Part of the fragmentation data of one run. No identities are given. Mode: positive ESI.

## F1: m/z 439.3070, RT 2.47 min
big peaks: 229.1547 326.2093 | mid-size peaks: 70.0691 183.1499 211.1447 230.1600 327.2108 | small peaks: 86.0974 116.0747 132.1005 133.0962 184.1538 195.1173 212.1474 217.1340 231.1602 246.1751 266.1278

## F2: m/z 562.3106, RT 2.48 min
big peaks: 229.1550 | mid-size peaks: 175.1102 185.0944 203.1048 | small peaks: 104.0543 130.0887 141.0671 159.0906 181.1107 183.1513 188.0727 205.1019 230.1597 245.1171 263.1360 264.1443 360.1952 361.1954

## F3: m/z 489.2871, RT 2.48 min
big peaks: 229.1572 | mid-size peaks: 136.0757 183.1525 235.1466 245.1312 | small peaks: 70.0683 120.0821 137.0829 154.0754 172.1175 211.1467 217.1307 230.1630 233.1286 246.1353 261.1270 263.1407 279.1355

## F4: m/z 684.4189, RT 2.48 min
big peaks: 230.1146 243.1364 | mid-size peaks: 215.1411 356.2196 | small peaks: 86.0988 185.1678 213.0849 213.1610 216.1422 231.1186 244.1362 328.2250 329.1851 342.2042 357.2261 427.2910 455.2816

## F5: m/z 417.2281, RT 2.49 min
big peaks: 155.0830 | mid-size peaks: 120.0846 127.0897 128.0852 | small peaks: 116.0706 121.0855 151.0861 154.0858 167.0791 187.1059 189.0991 200.0878 213.0861 229.1488 245.1361 263.1535 274.1547 284.1451

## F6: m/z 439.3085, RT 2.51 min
big peaks: 229.1570 326.2115 | mid-size peaks: 70.0686 183.1519 211.1454 327.2130 | small peaks: 86.0986 98.0603 116.0695 184.1538 195.1120 230.1600 231.1631 328.2133

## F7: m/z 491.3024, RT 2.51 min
big peaks: 229.1562 | mid-size peaks: 136.0776 235.1465 | small peaks: 183.1439 201.1137 230.1591 245.1291 263.1366

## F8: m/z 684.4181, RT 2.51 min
big peaks: 230.1164 243.1356 | mid-size peaks: 215.1405 231.1154 244.1376 329.1869 356.2184 | small peaks: 155.0847 213.0906 216.1430 229.1494 321.1813 357.2242 358.1358 358.2323 427.2915 455.2871 681.3376

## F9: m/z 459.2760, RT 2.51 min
big peaks: 169.1342 263.1419 360.1943 | mid-size peaks: 70.0691 197.1303 229.1578 264.1450 348.1903 361.1953 | small peaks: 84.0811 157.0994 170.1335 195.1123 213.0680 217.1345 227.0948 237.1296 346.6850

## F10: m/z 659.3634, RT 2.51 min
big peaks: 245.1155 | mid-size peaks: 217.1364 268.1686 | small peaks: 70.0681 171.1134 218.1376 227.0982 246.1197 247.1264 316.1700 342.1930 344.1913 387.2401 392.1843 393.1895 489.2336 490.2351 657.3271

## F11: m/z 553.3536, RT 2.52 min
big peaks: 229.1561 326.2071 | mid-size peaks: 200.1391 211.1472 212.1038 | small peaks: 70.0671 166.0841 183.1440 195.1157 213.0920 217.1390 230.1590 245.1100 263.1378 280.1739 325.1842 327.2100 343.2151

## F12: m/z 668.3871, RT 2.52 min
big peaks: 212.1046 229.1558 | mid-size peaks: 201.1244 230.1584 440.2538 | small peaks: 167.0839 183.1490 184.1065 195.0817 213.1075 264.1302 309.1535 326.1828 327.1691 343.1986 377.2297 423.2288 441.2570

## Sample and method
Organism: Pseudomonas aeruginosa
MS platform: microTOF LC
Preparation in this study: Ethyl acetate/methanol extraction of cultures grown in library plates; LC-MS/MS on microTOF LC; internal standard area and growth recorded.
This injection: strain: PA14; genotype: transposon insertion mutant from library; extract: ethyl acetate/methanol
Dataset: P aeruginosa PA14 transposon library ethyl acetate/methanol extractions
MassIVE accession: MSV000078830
